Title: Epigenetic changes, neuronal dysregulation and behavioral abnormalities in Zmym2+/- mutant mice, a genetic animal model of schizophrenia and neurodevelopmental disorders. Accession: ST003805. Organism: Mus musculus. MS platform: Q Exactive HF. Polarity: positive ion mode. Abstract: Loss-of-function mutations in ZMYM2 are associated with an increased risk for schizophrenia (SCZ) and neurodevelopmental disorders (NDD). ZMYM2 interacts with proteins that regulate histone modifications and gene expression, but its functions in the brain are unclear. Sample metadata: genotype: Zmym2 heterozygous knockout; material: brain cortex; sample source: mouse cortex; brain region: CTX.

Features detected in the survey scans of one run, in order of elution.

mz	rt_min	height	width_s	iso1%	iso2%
198.185	4.56	1.7e6	3	-	-
125.071	4.56	1.4e6	2	-	-
140.107	4.57	4.5e5	21	-	-
118.065	4.60	4.8e5	2	-	-
180.033	4.60	7.0e5	1	6	6
158.027	4.61	8.6e5	1	-	-
263.073	4.61	3.3e5	5	9	-
166.098	4.62	1.1e6	5	-	-
328.233	4.62	4.3e5	8	-	-
114.066	4.62	3.6e5	3	-	-
158.027	4.62	8.8e5	3	-	-
180.033	4.62	6.9e5	2	-	-
140.107	4.62	4.4e5	2	-	-
135.048	4.62	2.7e5	3	-	-
198.185	4.63	1.7e6	4	-	-
172.061	4.63	5.9e5	3	-	-
125.071	4.63	1.9e6	4	-	-
148.060	4.64	7.7e5	2	-	-
100.076	4.65	2.3e6	1	-	-
125.071	4.65	2.0e6	2	-	-
134.045	4.65	2.8e6	1	-	-
212.053	4.65	2.1e6	2	-	-
166.098	4.65	1.1e6	2	-	-
177.059	4.65	7.9e5	4	-	-
158.045	4.66	3.1e6	1	-	-
198.185	4.66	1.7e6	1	-	-
100.076	4.66	2.4e6	1	-	-
123.056	4.66	2.4e6	2	-	-
118.065	4.66	5.3e5	2	-	-
88.039	4.67	4.9e5	5	-	-
214.087	4.67	3.6e5	2	-	-
625.519	4.67	2.9e5	4	43	-
100.076	4.67	2.1e6	1	-	-
627.534	4.67	9.1e5	4	45	10
140.107	4.67	4.2e5	4	-	-
123.056	4.68	2.4e6	4	-	-
198.185	4.68	1.7e6	1	-	-
125.071	4.68	2.1e6	2	-	-
196.170	4.68	9.8e5	2	-	-
100.076	4.69	2.1e6	2	-	-
139.050	4.69	8.0e5	2	-	-
114.092	4.69	2.5e5	2	-	-
134.045	4.70	1.9e6	5	-	-
599.504	4.70	1.3e6	3	38	8
158.027	4.70	8.9e5	2	-	-
130.050	4.70	6.9e5	4	-	-
141.001	4.70	3.9e5	3	-	-
196.170	4.70	9.6e5	2	-	-
788.543	4.70	9.6e5	3	47	11
100.076	4.70	2.1e6	1	-	-
198.038	4.71	2.5e6	2	-	-
198.185	4.72	1.7e6	3	-	-
344.262	4.73	4.1e5	5	18	6
123.056	4.73	2.0e6	2	-	-
190.071	4.74	4.3e5	4	-	-
198.185	4.74	1.7e6	2	-	-
196.170	4.74	9.6e5	2	-	-
123.092	4.74	5.2e5	6	-	-
603.535	4.74	3.3e5	3	43	-
125.071	4.74	2.1e6	6	-	-
139.050	4.75	1.5e6	5	-	-
377.145	4.75	6.9e5	8	-	-
141.001	4.75	4.1e5	2	-	-
577.519	4.77	3.1e6	4	43	8
766.558	4.77	2.0e6	4	44	12
158.027	4.78	8.4e5	1	-	-
749.532	4.78	6.6e5	4	43	-
118.065	4.78	5.4e5	11	-	-
771.515	4.78	5.4e5	8	-	-
158.027	4.79	9.2e5	2	-	-
141.001	4.79	4.0e5	5	-	-
100.076	4.79	2.2e6	6	-	-
130.050	4.79	4.1e5	3	-	-
196.170	4.80	1.0e6	2	-	-
123.056	4.81	2.1e6	2	-	-
125.071	4.81	2.1e6	3	7	-
198.185	4.81	1.7e6	5	-	-
123.092	4.81	5.6e5	2	-	-
239.149	4.82	1.8e6	2	-	-
198.038	4.82	1.3e6	2	-	-
256.175	4.82	7.1e5	2	-	-
100.076	4.82	2.1e6	2	-	-
198.038	4.83	1.7e6	2	7	-
130.050	4.83	4.5e5	4	-	-
114.067	4.83	4.2e5	11	5	-
212.053	4.83	3.6e5	4	9	-
100.076	4.84	2.2e6	2	-	-
263.074	4.84	4.6e5	4	11	-
104.071	4.84	3.0e5	12	-	-
132.077	4.84	2.8e5	12	-	-
140.107	4.85	4.0e5	7	-	-
147.077	4.85	2.8e5	4	-	-
100.076	4.86	2.3e6	1	-	-
123.056	4.86	2.2e6	3	-	-
86.060	4.86	2.7e5	9	-	-
198.185	4.86	1.8e6	17	-	-
256.175	4.86	1.5e6	7	11	-
137.046	4.87	1.7e6	1	-	-
141.000	4.87	3.7e5	3	-	-
123.056	4.88	1.9e6	4	-	-
